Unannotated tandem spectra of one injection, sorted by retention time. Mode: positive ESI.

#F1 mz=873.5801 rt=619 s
87.0445,48 / 145.0874,10 / 200.1217,26 / 203.1272,37 / 229.1427,8
258.1647,8 / 261.1706,14 / 319.2087,11 / 417.2462,15 / 473.2694,7
475.2882,8 / 533.3325,7 / 591.3702,8 / 649.4105,8 / 765.4983,9
823.5397,9 / 871.1068,7 / 873.5778,100

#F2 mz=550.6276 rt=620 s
111.1209,8 / 185.1567,15 / 194.8130,8 / 199.1703,24 / 227.2023,26
255.2324,13 / 288.9147,8 / 297.1731,6 / 298.3564,8 / 317.0984,7
326.9240,6 / 485.3513,6 / 501.4276,8 / 506.3896,7 / 547.4336,8
548.4254,12 / 548.4655,9 / 550.6263,100

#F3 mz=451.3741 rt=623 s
99.0463,10 / 123.1177,17 / 135.0425,11 / 148.9825,12 / 159.0099,11
163.1499,20 / 179.1492,12 / 199.0757,11 / 233.0727,10 / 237.1080,10
253.2505,17 / 289.2833,10 / 293.2389,10 / 301.0513,10 / 410.4304,10
427.1363,11 / 449.3638,13 / 451.3759,100

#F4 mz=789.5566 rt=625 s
87.0417,11 / 99.0825,20 / 115.0769,21 / 117.0906,20 / 157.1228,100
158.1241,15 / 175.1361,20 / 177.1225,11 / 206.1416,12 / 215.1657,13
216.1644,13 / 233.1738,16 / 255.1602,10 / 295.1944,15 / 371.2408,23
429.2806,15 / 765.5035,11 / 769.0349,11

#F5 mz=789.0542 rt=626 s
99.0811,31 / 115.0776,20 / 117.0915,27 / 157.1227,100 / 158.1274,18
175.1331,18 / 177.1219,14 / 206.1400,28 / 215.1640,40 / 233.1765,15
273.2056,15 / 295.1923,13 / 331.2456,13 / 371.2407,23 / 429.2866,14
430.2850,12 / 487.3278,12 / 785.5071,11

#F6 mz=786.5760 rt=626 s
99.0810,19 / 115.0751,10 / 117.0921,22 / 157.1228,100 / 158.1297,6
158.9642,6 / 175.1346,13 / 177.1193,19 / 206.1402,15 / 215.1644,26
233.1758,17 / 235.1572,12 / 255.1558,7 / 295.1851,6 / 353.2334,7
485.3132,6 / 546.3521,6 / 580.4567,6

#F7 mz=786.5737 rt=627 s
99.0818,15 / 101.0951,14 / 115.0763,47 / 117.0919,37 / 157.1228,100
158.1307,16 / 175.1335,11 / 177.1208,19 / 206.1397,26 / 215.1648,46
233.1771,31 / 235.1805,9 / 291.2153,11 / 353.2284,17 / 371.2378,11
389.2847,11 / 429.2804,16 / 430.2879,10

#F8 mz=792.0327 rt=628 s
115.0765,11 / 133.0892,8 / 157.1229,44 / 175.1369,9 / 207.1407,8
215.1678,29 / 269.2473,8 / 295.1908,15 / 353.2239,13 / 371.2403,16
411.2685,11 / 527.3529,9 / 585.3942,9 / 765.4955,10 / 771.0072,8
789.5726,13 / 790.3784,9 / 792.0312,100

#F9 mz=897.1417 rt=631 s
87.0448,100 / 88.0494,17 / 115.0761,15 / 117.0911,39 / 145.0863,17
157.1226,17 / 175.1329,39 / 200.1223,19 / 203.1280,86 / 204.1333,17
229.1434,10 / 233.1740,30 / 258.1641,12 / 261.1682,41 / 319.2101,16
341.1973,11 / 417.2402,10 / 591.3724,11

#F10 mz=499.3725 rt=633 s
71.8987,4 / 81.0738,4 / 84.0577,4 / 97.1033,4 / 113.1395,6
132.9875,4 / 158.9642,4 / 226.9567,4 / 268.1125,6 / 271.1651,10
273.1805,100 / 274.1833,18 / 313.1804,4 / 482.4541,4 / 496.8315,4
497.3439,5 / 497.4239,4 / 499.3707,17

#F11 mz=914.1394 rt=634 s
87.0443,59 / 99.0791,23 / 115.0753,89 / 117.0921,82 / 149.0438,23
175.1322,73 / 185.1144,23 / 200.1227,36 / 203.1294,100 / 215.1427,27
229.1452,32 / 233.1734,83 / 239.0970,21 / 261.1706,49 / 475.9995,21
591.3648,23 / 765.5098,22 / 881.5909,25

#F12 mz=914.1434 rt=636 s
87.0447,100 / 88.0480,30 / 115.0747,54 / 117.0915,70 / 157.1245,52
175.1330,60 / 200.1211,42 / 203.1297,54 / 233.1739,40 / 261.1700,37
291.2188,38 / 355.0662,48 / 357.0807,42 / 359.0322,33 / 389.2517,27
475.0042,33 / 475.9905,27 / 621.4308,25

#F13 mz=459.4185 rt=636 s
75.8781,15 / 125.0455,14 / 140.9880,16 / 149.0240,27 / 172.0970,21
185.1480,14 / 199.1684,38 / 224.2750,17 / 254.1026,18 / 373.1302,15
389.0628,16 / 389.2510,15 / 415.3061,15 / 457.3078,23 / 457.3457,17
457.4008,18 / 457.4559,18 / 459.4157,100

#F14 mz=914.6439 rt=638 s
87.0446,100 / 115.0760,78 / 117.0919,71 / 145.0849,59 / 168.0615,34
175.1348,74 / 203.1277,85 / 206.1380,33 / 233.1731,66 / 234.1820,32
261.1686,46 / 291.2152,65 / 349.2464,38 / 417.2505,38 / 476.0004,33
490.0539,45 / 650.4220,32 / 737.5009,35

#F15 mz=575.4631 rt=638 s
103.0345,7 / 103.0789,5 / 213.0793,5 / 221.2222,5 / 227.2017,9
269.2541,7 / 283.2645,7 / 291.2276,5 / 337.2921,5 / 361.1066,6
365.2657,13 / 366.2659,8 / 367.2755,5 / 527.4774,8 / 559.2750,5
573.4393,10 / 573.4808,14 / 575.4640,100

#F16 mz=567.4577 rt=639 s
98.1048,6 / 121.1023,6 / 135.1162,8 / 211.1854,5 / 213.0440,5
228.2002,7 / 283.3165,6 / 301.2098,5 / 311.2765,5 / 327.2369,5
499.3799,7 / 549.5013,5 / 552.4595,5 / 564.4518,5 / 565.4423,11
565.4788,24 / 565.6049,5 / 567.4584,100

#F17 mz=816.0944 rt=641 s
87.0461,19 / 99.0798,14 / 115.0756,22 / 117.0926,20 / 157.1224,100
158.1274,17 / 175.1324,18 / 191.1403,12 / 206.1444,13 / 215.1670,22
233.1744,14 / 235.1610,15 / 273.2083,30 / 295.1888,21 / 353.2242,14
371.2409,27 / 487.3140,17 / 661.4460,15

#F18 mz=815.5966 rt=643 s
115.0758,24 / 117.0900,37 / 123.1233,13 / 157.1230,100 / 175.1314,28
176.1386,13 / 215.1634,32 / 226.9559,16 / 233.1744,19 / 255.1575,14
261.7092,11 / 264.1848,16 / 273.2076,16 / 295.1878,13 / 331.2511,12
390.3572,14 / 429.2743,13 / 527.3504,14

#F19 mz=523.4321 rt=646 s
117.0719,6 / 129.0489,5 / 137.0106,6 / 169.0830,5 / 215.1775,6
243.0705,5 / 268.3068,5 / 271.1289,11 / 283.2674,5 / 310.1060,5
369.9910,5 / 431.4189,5 / 507.4157,30 / 508.4252,5 / 520.4870,5
521.1584,5 / 521.3444,7 / 523.4323,100

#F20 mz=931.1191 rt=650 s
87.0446,33 / 117.0923,20 / 157.1221,14 / 175.1334,14 / 200.1232,23
203.1309,40 / 229.1460,16 / 233.1761,12 / 261.1698,14 / 342.2016,12
417.2467,17 / 475.2928,12 / 533.3218,14 / 649.4098,19 / 708.4448,12
765.4951,13 / 823.5374,13 / 931.1218,100

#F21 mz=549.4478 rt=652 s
86.0597,8 / 88.0759,7 / 139.1458,8 / 141.1318,7 / 177.0192,6
184.8801,6 / 203.1520,6 / 204.1760,6 / 223.0945,6 / 264.2652,6
293.2152,7 / 305.1406,9 / 336.1610,7 / 357.2410,6 / 483.2656,6
516.9205,7 / 547.3666,6 / 549.4477,100

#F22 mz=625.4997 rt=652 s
99.0799,9 / 115.0778,18 / 117.0922,9 / 123.1205,8 / 144.0753,8
204.9721,11 / 215.1591,9 / 223.0690,12 / 283.2612,18 / 309.9561,8
358.3314,8 / 389.2601,8 / 622.0306,24 / 622.5018,10 / 623.0367,14
623.3706,14 / 623.5071,31 / 625.5002,100

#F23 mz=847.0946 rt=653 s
99.0788,14 / 115.0750,11 / 117.0911,29 / 157.1226,100 / 158.1260,16
175.1332,11 / 177.1229,17 / 206.1402,34 / 207.1419,12 / 215.1639,40
233.1771,12 / 235.1606,16 / 274.2098,13 / 355.0685,19 / 371.2441,16
429.2804,10 / 827.0718,12 / 843.5302,12

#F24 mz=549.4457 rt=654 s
51.0603,15 / 83.0872,23 / 97.1030,22 / 102.0741,16 / 107.9657,16
142.1608,16 / 186.1118,18 / 193.0122,25 / 217.1986,18 / 227.2044,15
236.9884,17 / 283.2596,16 / 298.3473,20 / 305.1426,29 / 312.2523,16
349.2271,16 / 547.3599,18 / 549.4468,100

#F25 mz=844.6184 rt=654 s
90.9760,12 / 99.0825,19 / 115.0736,16 / 116.0799,11 / 117.0912,28
157.1224,100 / 177.1183,27 / 206.1382,21 / 215.1648,49 / 226.9498,12
233.1743,27 / 234.1807,15 / 235.1602,18 / 273.2115,14 / 331.2483,11
371.2433,12 / 447.3282,17 / 719.4944,13

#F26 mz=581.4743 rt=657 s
100.0875,3 / 107.0865,3 / 111.1145,3 / 142.1797,3 / 191.0304,3
191.1800,3 / 213.2209,3 / 231.0949,3 / 276.1353,3 / 283.2605,5
310.2705,3 / 311.3113,3 / 399.2637,4 / 579.3452,4 / 579.3854,4
579.4835,8 / 579.6723,3 / 581.4724,100

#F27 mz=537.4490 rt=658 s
95.0844,4 / 151.1460,4 / 228.2061,3 / 230.2586,3 / 243.2937,3
245.1078,3 / 256.2642,8 / 282.2830,5 / 282.3268,3 / 283.2637,5
284.2938,4 / 299.3031,3 / 311.2921,7 / 358.3233,3 / 371.1565,3
386.1814,3 / 535.3329,3 / 537.4473,100

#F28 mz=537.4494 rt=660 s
87.0472,4 / 90.9779,3 / 98.0970,3 / 123.1189,5 / 198.9987,3
221.1066,3 / 226.7403,3 / 227.2102,3 / 251.2584,3 / 256.2661,12
265.0837,3 / 282.2804,10 / 284.2918,7 / 298.9717,3 / 306.2784,3
311.2959,4 / 535.3253,7 / 537.4495,100

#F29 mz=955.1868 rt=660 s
87.0446,84 / 101.0960,20 / 117.0913,67 / 145.0860,27 / 157.1225,17
175.1326,58 / 200.1220,34 / 203.1285,100 / 204.1343,25 / 233.1758,62
258.1593,17 / 261.1719,36 / 291.2152,17 / 319.2104,33 / 417.2479,21
591.3714,25 / 592.3795,17 / 823.5414,24

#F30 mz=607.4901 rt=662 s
102.0704,6 / 109.1021,5 / 163.0006,7 / 227.0853,5 / 261.1282,6
267.0039,6 / 283.2637,5 / 284.2642,8 / 294.1731,5 / 298.2992,6
311.2916,8 / 384.0569,5 / 418.9930,8 / 440.2390,6 / 442.1806,5
604.5130,8 / 605.5121,7 / 607.4939,100

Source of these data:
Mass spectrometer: maXis
Study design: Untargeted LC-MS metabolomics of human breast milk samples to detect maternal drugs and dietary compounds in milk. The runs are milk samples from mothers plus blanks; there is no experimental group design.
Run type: blank
Method: RPLC positive mode, maXis impact HD
Data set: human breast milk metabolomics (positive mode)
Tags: breast milk, prenatal, drugs
